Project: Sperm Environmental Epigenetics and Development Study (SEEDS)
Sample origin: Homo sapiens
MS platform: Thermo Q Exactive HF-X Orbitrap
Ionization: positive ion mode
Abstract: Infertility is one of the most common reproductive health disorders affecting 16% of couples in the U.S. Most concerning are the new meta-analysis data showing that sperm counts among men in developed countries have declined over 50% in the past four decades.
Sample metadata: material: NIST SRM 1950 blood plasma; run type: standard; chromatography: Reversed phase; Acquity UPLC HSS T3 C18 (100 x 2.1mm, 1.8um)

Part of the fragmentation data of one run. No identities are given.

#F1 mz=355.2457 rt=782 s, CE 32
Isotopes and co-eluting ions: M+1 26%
#mass/charge  Int.
239.162  100
323.228  94
341.238  85
159.117  62
336.160  61

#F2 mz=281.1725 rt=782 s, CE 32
#mass/charge  Int.
165.090  100
84.959  92
226.892  75
208.883  75
238.893  66
202.896  63
267.079  53
180.890  51
80.948  50
249.187  50
220.903  44
100.942  43
238.946  38
190.869  36

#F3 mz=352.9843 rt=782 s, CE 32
#mass/charge  Int.
274.983  100
306.940  50
265.254  46

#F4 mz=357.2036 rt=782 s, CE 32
#mass/charge  Int.
357.207  100
296.950  15
202.872  12
308.971  11
290.964  11
220.886  10
325.169  10
218.869  9

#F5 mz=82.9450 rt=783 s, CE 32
#mass/charge  Int.
55.054  100
56.050  49

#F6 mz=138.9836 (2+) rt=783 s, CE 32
#mass/charge  Int.
218.117  100
58.175  95
76.275  89
55.112  73

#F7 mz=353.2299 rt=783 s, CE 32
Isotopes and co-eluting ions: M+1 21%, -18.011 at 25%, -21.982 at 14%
#mass/charge  Int.
353.231  100
274.978  1
181.086  1
276.980  1
324.956  1
309.882  1

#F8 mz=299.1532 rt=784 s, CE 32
#mass/charge  Int.
285.138  100
267.127  33
211.101  7
255.128  7
237.116  4
84.960  4

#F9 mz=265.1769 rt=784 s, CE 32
#mass/charge  Int.
220.997  100
202.987  80
227.953  71
251.007  69
84.960  58
57.070  46
232.996  46
146.975  44
208.886  40
237.908  38
206.870  32
96.939  29
236.957  26
250.900  23

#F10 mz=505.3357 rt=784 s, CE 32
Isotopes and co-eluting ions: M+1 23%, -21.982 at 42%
#mass/charge  Int.
505.336  100
302.785  3
56.145  3
173.332  2

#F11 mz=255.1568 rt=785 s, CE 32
#mass/charge  Int.
84.960  100
222.994  51
213.010  42
208.978  35
241.005  33
226.983  29
194.999  27
164.988  20
240.940  18
196.921  16
139.074  16
196.957  15
223.188  15
190.970  14

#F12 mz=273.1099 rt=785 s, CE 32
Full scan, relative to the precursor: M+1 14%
#mass/charge  Int.
273.108  100
220.883  85
218.869  71
202.873  39
219.874  28
84.960  27
67.935  25
258.902  25
51.940  24
201.865  24
245.107  21
212.972  18
203.880  17
227.975  17

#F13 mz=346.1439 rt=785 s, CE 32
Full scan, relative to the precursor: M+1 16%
#mass/charge  Int.
314.119  100
332.130  65
282.095  52
90.948  36
55.935  36
72.938  32
297.954  28
128.964  26
174.067  22
268.728  19
179.840  18
332.033  17
123.905  16

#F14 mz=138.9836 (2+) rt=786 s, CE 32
#mass/charge  Int.
135.045  100
51.899  91

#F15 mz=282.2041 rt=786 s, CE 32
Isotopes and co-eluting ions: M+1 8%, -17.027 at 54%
#mass/charge  Int.
250.178  100
251.164  13
253.882  9
265.180  8
84.960  6
80.948  4
127.889  4
255.010  4
185.051  4
60.926  3

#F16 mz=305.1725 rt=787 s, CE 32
#mass/charge  Int.
220.884  100
218.869  95
202.873  58
219.875  31
201.865  27
67.935  24
290.965  23
234.898  22
203.878  20
276.851  19
51.940  15
84.959  12
258.842  11
221.885  11

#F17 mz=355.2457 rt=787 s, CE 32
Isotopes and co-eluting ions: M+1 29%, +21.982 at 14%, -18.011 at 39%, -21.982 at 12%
#mass/charge  Int.
139.073  100
239.163  60
309.104  46
327.112  39
341.231  35
145.101  32
80.948  28

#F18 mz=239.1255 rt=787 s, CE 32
#mass/charge  Int.
60.992  100

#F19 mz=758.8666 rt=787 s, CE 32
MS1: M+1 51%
#mass/charge  Int.
301.995  100
82.945  99
406.155  98
213.858  89
598.901  85
161.917  82
98.876  79

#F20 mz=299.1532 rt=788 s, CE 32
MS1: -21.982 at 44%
#mass/charge  Int.
285.137  100
267.129  32
299.150  21
285.030  12
84.959  11
255.862  10
272.854  9
285.859  8
271.858  7
283.043  7
254.859  7
253.849  6
255.126  5
229.020  5

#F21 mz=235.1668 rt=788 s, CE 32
#mass/charge  Int.
206.928  100
207.054  87
84.960  86
140.895  82
189.044  81
163.029  66
220.906  57
106.964  55
158.906  53
179.106  49
188.918  49
188.969  46
170.958  41
203.054  41

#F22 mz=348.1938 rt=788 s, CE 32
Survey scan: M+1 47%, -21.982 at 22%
#mass/charge  Int.
348.193  100
272.980  5
333.865  4
305.866  3
72.936  3

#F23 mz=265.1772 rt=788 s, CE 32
#mass/charge  Int.
220.994  100
84.960  78
227.952  64
251.013  56
202.984  54
190.986  46
146.974  42
232.997  41
237.910  33
208.884  32
236.953  32
96.938  29
57.070  23
80.949  21

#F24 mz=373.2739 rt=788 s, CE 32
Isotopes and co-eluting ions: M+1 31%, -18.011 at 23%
#mass/charge  Int.
355.262  100
207.139  28
247.171  27
147.118  25
161.131  21
159.115  20
199.147  19
100.941  18

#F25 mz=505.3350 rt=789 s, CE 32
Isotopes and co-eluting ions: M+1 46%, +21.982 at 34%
#mass/charge  Int.
505.335  100
80.947  7
59.597  4
160.300  4
164.423  4

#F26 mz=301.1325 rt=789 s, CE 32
#mass/charge  Int.
175.046  100
145.016  80
193.053  68
173.049  66
163.029  60
127.008  47
287.861  40
287.154  40
273.141  38
254.844  30
84.960  29
269.145  28
272.857  28
253.868  27

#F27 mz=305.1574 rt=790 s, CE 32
#mass/charge  Int.
220.884  100
218.869  92
202.873  58
219.876  29
201.865  22
67.935  21
203.878  21
290.962  20
276.853  15
234.900  13
51.940  12
221.884  12
245.106  11
216.890  10

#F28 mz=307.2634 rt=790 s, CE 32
#mass/charge  Int.
220.881  100
275.161  88
80.948  78
84.960  67
204.873  63
202.871  62
95.085  59
222.882  58
109.101  56
278.848  53
206.888  52
221.881  48
219.875  42
218.869  37

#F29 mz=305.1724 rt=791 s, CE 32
#mass/charge  Int.
305.168  100
220.884  23
218.869  20
202.873  13
219.874  7
290.967  5
67.935  5
201.864  5
234.899  5
221.887  4
203.881  4
276.853  3
242.904  2
51.940  2

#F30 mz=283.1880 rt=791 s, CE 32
#mass/charge  Int.
283.192  100
174.102  87
201.055  86
206.092  78
66.008  67
251.166  58
84.960  47
135.045  36
269.892  31
265.181  30
173.094  16
255.877  14
149.095  13
113.966  12

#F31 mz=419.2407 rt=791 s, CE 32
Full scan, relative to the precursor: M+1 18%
#mass/charge  Int.
419.241  100

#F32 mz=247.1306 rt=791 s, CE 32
#mass/charge  Int.
233.043  100
219.027  100
189.018  46
171.007  43
232.928  42
201.014  41
203.033  38
84.959  31
215.033  23
158.929  23
184.913  23
214.920  17
218.955  15
204.936  14

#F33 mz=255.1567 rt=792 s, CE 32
#mass/charge  Int.
84.960  100
222.994  53
213.010  53
241.005  42
208.980  42
194.999  26
226.983  25
240.938  19
164.987  18
196.957  15
139.074  15
190.969  14
196.920  14
80.948  13

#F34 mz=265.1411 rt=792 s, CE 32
#mass/charge  Int.
251.095  100
233.083  28
220.993  27
227.952  20
251.006  17
202.984  17
232.995  16
84.960  15
236.955  13
146.975  12
72.937  10
237.908  10
234.958  9
80.948  8

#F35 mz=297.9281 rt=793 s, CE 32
#mass/charge  Int.
253.866  100
251.096  67
283.914  34
284.031  31
271.876  31
281.050  25
233.083  23
84.960  21
283.031  20
203.866  17
57.935  17
282.051  15
267.995  15
252.098  14

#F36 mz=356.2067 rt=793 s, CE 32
#mass/charge  Int.
86.097  100
162.112  61
206.074  28
170.214  28

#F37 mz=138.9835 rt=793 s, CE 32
#mass/charge  Int.
85.317  100
69.431  91

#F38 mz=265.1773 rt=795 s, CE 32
#mass/charge  Int.
251.095  100
233.085  26
220.995  12
56.965  9
84.960  9
202.986  7
227.951  7
146.974  6
232.997  6
251.006  6
237.908  5
236.956  5
237.099  4
105.002  4

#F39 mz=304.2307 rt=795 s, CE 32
#mass/charge  Int.
218.869  100
220.884  82
202.874  69
290.960  31
287.205  25
91.054  24
201.865  24
219.878  23
203.880  23
276.852  22
234.897  20
67.935  20
276.104  19
256.261  15

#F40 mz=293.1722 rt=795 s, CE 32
#mass/charge  Int.
233.106  100
215.095  51
197.085  15
251.118  13
247.122  10
220.883  9
202.875  6
248.899  5
218.867  4
264.827  4
84.960  3

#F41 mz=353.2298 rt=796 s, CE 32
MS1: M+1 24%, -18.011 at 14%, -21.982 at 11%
#mass/charge  Int.
353.230  100
353.434  1
353.019  1

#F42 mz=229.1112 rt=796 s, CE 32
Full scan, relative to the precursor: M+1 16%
#mass/charge  Int.
215.096  100
197.085  25
56.965  12
176.153  6
71.952  5
84.960  4
182.939  4
96.089  4
95.086  4

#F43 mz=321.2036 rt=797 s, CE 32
#mass/charge  Int.
233.106  100
289.116  72
215.100  69
206.891  40
222.885  34
306.943  32
216.873  24
98.110  24
307.192  23
204.873  21

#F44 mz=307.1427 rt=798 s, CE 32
#mass/charge  Int.
233.107  100
215.096  46
261.102  25
197.085  17
80.948  13
293.095  12
251.119  11
202.872  10
220.878  10
84.960  9
278.850  9
262.089  9
218.869  9
281.106  8

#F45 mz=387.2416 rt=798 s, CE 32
#mass/charge  Int.
189.006  100
174.990  78
233.106  66
170.995  65
277.058  56
259.049  55
239.057  55
369.187  53
185.011  51
385.151  51
173.011  42
215.095  41
158.995  35
203.021  33

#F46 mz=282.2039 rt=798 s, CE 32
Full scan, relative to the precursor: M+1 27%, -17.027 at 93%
#mass/charge  Int.
250.178  100
209.118  71
223.134  18
251.129  10
84.960  9
254.073  6
218.056  5
164.919  5

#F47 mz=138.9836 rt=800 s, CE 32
#mass/charge  Int.
86.562  100
90.688  80

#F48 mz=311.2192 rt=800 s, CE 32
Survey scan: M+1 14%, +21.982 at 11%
#mass/charge  Int.
311.219  100
279.212  2

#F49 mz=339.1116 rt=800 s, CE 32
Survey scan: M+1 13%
#mass/charge  Int.
281.106  100
263.095  29
209.085  17
299.116  13
325.094  12
227.095  9
295.121  7
237.117  5
56.965  5
220.883  3
191.075  3
255.127  3

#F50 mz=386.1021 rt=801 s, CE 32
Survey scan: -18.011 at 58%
#mass/charge  Int.
282.110  100
253.054  44
80.948  40
250.064  35

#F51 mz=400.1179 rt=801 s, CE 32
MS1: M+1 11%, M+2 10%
#mass/charge  Int.
266.096  100
55.935  66
382.301  45
245.013  42
368.089  41
381.289  37

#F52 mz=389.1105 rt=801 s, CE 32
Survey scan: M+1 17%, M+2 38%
#mass/charge  Int.
203.023  100
299.847  85
172.991  81
317.104  79
273.120  73

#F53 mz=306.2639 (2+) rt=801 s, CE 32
#mass/charge  Int.
73.065  100
145.122  33
55.054  8
219.871  7
221.885  7
291.959  6
203.876  5
309.977  5
202.873  4
289.236  3
220.880  3
218.869  3

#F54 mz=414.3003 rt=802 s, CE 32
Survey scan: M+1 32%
#mass/charge  Int.
414.298  100
339.267  37
201.164  25
76.039  22
321.258  22
158.081  18
215.179  17
175.149  14
147.117  13
161.132  13
107.086  11
135.117  11
133.102  10
121.101  10

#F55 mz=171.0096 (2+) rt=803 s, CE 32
#mass/charge  Int.
157.018  100
110.957  74
108.941  57
74.931  21
89.071  20
95.933  19
106.957  13
156.963  13
72.045  11
124.970  10
78.931  9
128.986  9
96.941  8
126.951  7

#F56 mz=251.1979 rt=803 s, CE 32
#mass/charge  Int.
209.117  100
98.985  33
173.011  24
161.011  16
149.023  13
206.978  12
153.056  11
99.080  7
219.018  6
139.039  6
84.960  6
218.977  6
188.969  5
80.948  5

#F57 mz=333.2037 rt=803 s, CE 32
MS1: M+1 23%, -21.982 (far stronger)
#mass/charge  Int.
218.868  100
301.125  84
319.134  74
135.117  69
220.885  43
157.052  42
175.062  40
121.103  32
219.869  30
80.948  28
274.932  27
107.086  27

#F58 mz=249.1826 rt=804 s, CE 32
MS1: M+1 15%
#mass/charge  Int.
249.183  100

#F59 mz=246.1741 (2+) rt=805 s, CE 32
#mass/charge  Int.
183.912  100
175.064  66
157.054  59
135.117  45
217.954  41
199.944  37
257.142  34
213.959  26
56.965  24
107.086  22
231.966  18
283.160  17
201.922  16
185.927  13

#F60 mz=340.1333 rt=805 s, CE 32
#mass/charge  Int.
100.112  100
308.116  78
325.108  77
221.884  35
323.955  34
207.176  34
146.118  33
80.948  33
57.070  28
265.059  27
203.875  26
256.071  26

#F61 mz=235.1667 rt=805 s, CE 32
#mass/charge  Int.
207.054  100
84.960  97
206.927  88
189.045  66
140.895  59
106.963  54
221.035  49
145.017  44
176.916  43
104.948  41
179.107  41
220.907  39
163.029  39
202.987  37

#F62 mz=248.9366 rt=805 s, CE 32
#mass/charge  Int.
68.637  100

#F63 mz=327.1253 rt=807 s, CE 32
#mass/charge  Int.
98.984  100
174.992  27
80.948  10
135.117  6
251.002  6
313.205  5
222.880  4
139.072  4
109.101  3
231.128  3

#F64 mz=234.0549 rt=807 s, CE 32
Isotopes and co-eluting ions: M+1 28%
#mass/charge  Int.
145.050  100
202.048  98
174.053  81
72.938  38
220.028  34
84.960  31
90.948  28
173.049  25
55.935  25
142.980  24
156.041  23
158.975  22
132.959  18
100.991  17

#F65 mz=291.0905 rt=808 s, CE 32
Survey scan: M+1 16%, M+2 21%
#mass/charge  Int.
291.090  100
281.106  90
56.965  41
72.960  24
233.086  18
84.960  18
71.952  8
115.007  8
263.097  8
251.097  6
218.868  6
247.063  4
231.071  4
215.076  4

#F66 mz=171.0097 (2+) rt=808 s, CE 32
#mass/charge  Int.
157.018  100
110.957  74
108.941  61
89.071  21
74.931  21
95.933  19
106.958  14
156.963  14
72.044  12
124.970  11
128.987  9
138.952  8
78.931  8
92.946  8

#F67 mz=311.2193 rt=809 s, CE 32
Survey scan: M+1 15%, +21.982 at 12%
#mass/charge  Int.
311.219  100
161.133  5
265.053  4
263.039  4
221.063  3
84.959  1
251.103  1
197.027  1
283.108  1
297.150  1
80.948  1
218.867  1
281.046  1
296.917  1

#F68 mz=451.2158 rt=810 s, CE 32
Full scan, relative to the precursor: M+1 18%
#mass/charge  Int.
451.216  100
281.106  34
56.965  23
299.116  18
72.960  15
233.087  14
263.095  6
251.096  5
115.007  5
71.952  4
161.131  3
217.094  3
191.036  3
249.079  3

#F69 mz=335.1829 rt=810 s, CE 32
#mass/charge  Int.
317.170  100
161.132  57
321.054  31
193.085  18
220.108  18
173.011  15
205.086  13
303.138  12

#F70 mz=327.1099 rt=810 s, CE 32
#mass/charge  Int.
98.984  100
281.104  44
299.109  23
174.993  22
263.054  19
161.133  18
219.069  13
251.001  7
261.040  7
56.965  6
84.959  6
295.079  5
80.948  5
72.960  5

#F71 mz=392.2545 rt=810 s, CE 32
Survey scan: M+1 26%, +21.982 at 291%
#mass/charge  Int.
308.196  100
374.247  83
392.249  68
57.070  58
149.023  34
207.114  24
224.141  18
149.059  16
80.948  16
150.027  15
270.280  11
361.166  11
302.781  10
217.961  9

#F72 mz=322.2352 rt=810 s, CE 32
#mass/charge  Int.
322.237  100
290.209  89
291.090  78
281.106  30
208.884  22
299.118  15
308.937  15
218.870  11
309.106  11
190.875  10
56.965  10
72.960  9
233.086  6
84.960  6

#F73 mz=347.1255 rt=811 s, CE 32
#mass/charge  Int.
289.129  100
333.115  66
161.131  58
271.113  43
233.068  40
120.965  33
131.086  23
287.109  23
291.112  23
313.708  17
188.915  17
185.178  16

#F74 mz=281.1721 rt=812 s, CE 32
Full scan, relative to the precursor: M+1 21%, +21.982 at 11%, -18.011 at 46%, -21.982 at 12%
#mass/charge  Int.
281.171  100
249.185  10
165.090  7
208.881  3
84.959  3
226.891  2
180.888  2
253.076  2
57.070  2
267.154  2
95.085  2
267.076  2
220.907  2
234.925  2

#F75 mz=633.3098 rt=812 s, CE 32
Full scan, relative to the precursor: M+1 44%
#mass/charge  Int.
281.244  100
457.278  85
199.021  22
633.305  21
186.823  7

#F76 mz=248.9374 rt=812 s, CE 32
#mass/charge  Int.
249.183  100
249.276  1
249.303  1
249.060  1

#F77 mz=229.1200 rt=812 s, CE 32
#mass/charge  Int.
182.938  100
196.957  80
214.965  59
166.947  48
168.924  46
200.951  45
186.930  37
136.954  35
84.960  31
95.085  30
187.937  28
169.926  27
99.080  24
152.932  23

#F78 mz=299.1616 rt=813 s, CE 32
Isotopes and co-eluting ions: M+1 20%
#mass/charge  Int.
299.162  100
299.286  1
299.321  1

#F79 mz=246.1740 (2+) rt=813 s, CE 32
#mass/charge  Int.
157.054  100
175.064  82
135.117  69
183.912  38
257.142  38
56.965  34
107.086  31
93.070  19
121.101  19
95.086  18
283.158  17
199.943  17
265.147  16
217.953  16

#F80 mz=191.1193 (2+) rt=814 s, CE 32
#mass/charge  Int.
135.117  100
121.101  19
107.086  10
83.086  10
149.133  9
119.085  4
93.070  3
127.956  3
109.101  3

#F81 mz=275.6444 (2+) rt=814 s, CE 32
#mass/charge  Int.
275.644  100
148.532  70
157.538  55
266.640  52
247.122  37
184.074  36
240.100  30
104.107  28
84.960  27
129.525  25
311.187  16
265.131  16
229.620  15
257.634  14

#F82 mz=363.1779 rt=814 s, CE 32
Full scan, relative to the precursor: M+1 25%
#mass/charge  Int.
363.176  100
331.150  8
303.159  5
80.948  4
248.037  3

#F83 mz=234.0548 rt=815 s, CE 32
#mass/charge  Int.
202.048  100
145.049  90
174.051  59
84.960  32
55.935  29
220.029  28
72.937  28
173.049  25
132.959  25
142.980  25
90.948  23
158.975  21
156.042  19
71.930  19

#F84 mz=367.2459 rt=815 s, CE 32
#mass/charge  Int.
367.243  100
349.288  3
335.221  2
80.948  2

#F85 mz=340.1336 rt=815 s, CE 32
#mass/charge  Int.
100.112  100
322.260  83
311.930  44
81.071  36
69.890  35
106.134  35
203.875  33
93.070  33
260.265  31

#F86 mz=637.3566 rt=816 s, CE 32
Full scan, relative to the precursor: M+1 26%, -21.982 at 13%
#mass/charge  Int.
461.324  100
637.353  24
51.255  3

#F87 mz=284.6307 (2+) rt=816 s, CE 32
#mass/charge  Int.
84.960  100
238.871  58
256.885  53
255.887  33
269.892  32
220.861  19
237.958  18
237.875  15
360.158  14
255.968  14
258.876  14
80.948  13
323.694  12
98.732  12

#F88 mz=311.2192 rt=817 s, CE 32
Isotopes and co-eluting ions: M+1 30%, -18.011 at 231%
#mass/charge  Int.
311.220  100
84.960  3
227.070  2
296.917  2
80.948  2
226.062  2
208.884  1
169.066  1
82.944  1
112.076  1
199.077  1
203.060  1
146.974  1
206.866  1

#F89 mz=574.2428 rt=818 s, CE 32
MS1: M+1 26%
#mass/charge  Int.
454.293  100
476.281  13
142.938  11
574.241  9
80.948  7
90.057  6
350.089  6
389.083  6
449.819  6

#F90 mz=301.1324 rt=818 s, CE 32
#mass/charge  Int.
301.132  100
175.045  49
173.048  36
193.054  29
84.960  19
253.867  14
241.112  14
287.870  13
254.846  13
155.039  13
272.858  11
269.030  11
259.125  10
287.117  10

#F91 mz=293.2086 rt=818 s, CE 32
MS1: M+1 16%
#mass/charge  Int.
293.209  100
202.874  1
